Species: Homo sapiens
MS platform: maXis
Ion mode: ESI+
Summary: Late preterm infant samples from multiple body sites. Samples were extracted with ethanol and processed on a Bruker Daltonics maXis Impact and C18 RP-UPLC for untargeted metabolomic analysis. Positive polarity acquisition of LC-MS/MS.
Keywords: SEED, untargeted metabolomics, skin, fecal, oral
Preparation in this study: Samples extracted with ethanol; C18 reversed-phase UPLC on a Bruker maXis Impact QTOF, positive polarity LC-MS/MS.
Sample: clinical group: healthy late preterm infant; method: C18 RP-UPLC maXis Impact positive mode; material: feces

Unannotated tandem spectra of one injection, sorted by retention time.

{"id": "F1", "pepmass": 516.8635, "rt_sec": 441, "MZ": [89.0606,133.0866,134.0958,177.1152,188.1066,221.1419,333.1928,494.3115,514.3156,514.8236,515.3231], "intensity": [76.7,100.0,22.9,49.7,17.4,21.5,37.8,20.0,22.3,21.9,28.9]}

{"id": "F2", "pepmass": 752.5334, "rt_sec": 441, "MZ": [751.3151,751.5297,752.5328], "intensity": [0.7,100.0,40.0]}

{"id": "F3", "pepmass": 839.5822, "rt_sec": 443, "MZ": [89.0618,133.0883,134.0911,177.1151,836.6379,837.5659,839.5825], "intensity": [0.9,1.5,0.6,1.3,1.0,0.6,100.0]}

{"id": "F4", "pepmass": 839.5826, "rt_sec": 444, "MZ": [89.0626,133.0877,177.1149,835.6271,836.6308,839.5831], "intensity": [0.9,1.6,1.1,0.7,1.1,100.0]}

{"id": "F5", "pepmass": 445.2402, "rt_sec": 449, "MZ": [179.0704,259.0385,315.1021,333.1115,389.1760,390.1796,443.3412,445.2397], "intensity": [6.4,5.5,7.5,4.0,9.1,2.2,100.0,21.9]}

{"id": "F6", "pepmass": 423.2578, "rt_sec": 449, "MZ": [134.9859,152.9975,162.9819,180.9927,181.9962,199.0038,237.0558], "intensity": [11.2,44.2,35.6,100.0,5.1,17.5,4.1]}

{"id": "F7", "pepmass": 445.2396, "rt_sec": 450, "MZ": [179.0717,259.0394,315.1015,333.1118,389.1754,443.3415,445.2394], "intensity": [2.7,2.2,3.3,2.2,3.1,100.0,10.3]}

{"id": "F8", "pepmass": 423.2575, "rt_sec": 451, "MZ": [134.9864,152.9979,162.9817,180.9927,181.9955,199.0038,237.0568], "intensity": [8.9,40.2,29.0,100.0,3.3,16.6,4.2]}

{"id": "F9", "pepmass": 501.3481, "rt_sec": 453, "MZ": [337.2184,443.3481,498.3232,499.3698,501.3528], "intensity": [3.9,9.7,5.3,5.9,100.0]}

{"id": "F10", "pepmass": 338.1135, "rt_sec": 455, "MZ": [215.0294,251.0847,338.1132], "intensity": [12.0,19.8,100.0]}

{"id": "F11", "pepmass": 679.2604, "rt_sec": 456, "MZ": [337.1102,338.1138,365.1411,366.1441,367.1465,677.4855], "intensity": [43.8,10.5,100.0,24.1,2.4,36.9]}

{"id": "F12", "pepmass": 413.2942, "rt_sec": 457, "MZ": [149.0620,413.2934], "intensity": [5.0,100.0]}
